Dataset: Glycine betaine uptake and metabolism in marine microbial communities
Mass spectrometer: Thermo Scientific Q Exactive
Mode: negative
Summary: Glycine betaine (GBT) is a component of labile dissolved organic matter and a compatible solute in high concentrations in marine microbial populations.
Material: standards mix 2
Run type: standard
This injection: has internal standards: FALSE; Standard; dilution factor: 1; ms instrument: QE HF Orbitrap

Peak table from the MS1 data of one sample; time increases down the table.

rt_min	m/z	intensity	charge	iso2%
4.34	133.0510	5.3e5	-	-
4.34	148.0507	5.1e5	-	-
4.34	105.0447	4.8e5	-	-
4.34	121.0509	4.8e5	-	-
4.34	82.0286	4.6e5	-	-
4.34	186.0780	4.3e5	-	-
4.34	123.0553	3.9e5	-	-
4.34	171.0668	3.8e5	-	-
4.34	81.0446	3.6e5	-	-
4.34	159.0667	3.6e5	-	-
4.34	150.0664	3.4e5	-	-
4.34	157.0511	3.3e5	-	-
4.34	95.0239	3.2e5	-	-
4.34	325.1845	1.4e5	-	-
4.35	61.0174	9.0e5	-	-
4.35	167.0168	1.3e5	-	-
4.37	187.9994	4.5e5	-	-
4.37	355.0256	2.4e5	-	-
4.40	168.0130	9.0e5	-	-
4.40	135.0496	3.5e5	-	-
4.40	74.0316	3.0e5	-	-
4.41	89.0232	9.5e4	-	-
4.43	61.0102	1.3e5	-	-
4.43	60.9744	1.2e5	-	-
4.45	251.0981	1.4e5	-	-
4.46	61.0031	3.8e5	-	-
4.46	138.0187	1.1e5	-	-
4.48	114.9351	6.8e5	-	-
4.48	61.0359	3.5e5	-	-
4.48	100.0029	1.4e5	-	-
4.48	87.0076	1.2e5	-	-
4.49	60.9569	2.5e5	-	-
4.49	141.0005	8.6e4	-	-
4.52	61.0270	3.3e5	-	-
4.54	174.0553	1.1e5	-	-
4.55	72.0079	1.4e5	-	-
4.58	60.8696	6.4e5	-	-
4.58	117.9276	2.2e5	-	-
4.58	100.9845	2.0e5	-	-
4.58	560.8760	1.8e5	-	-
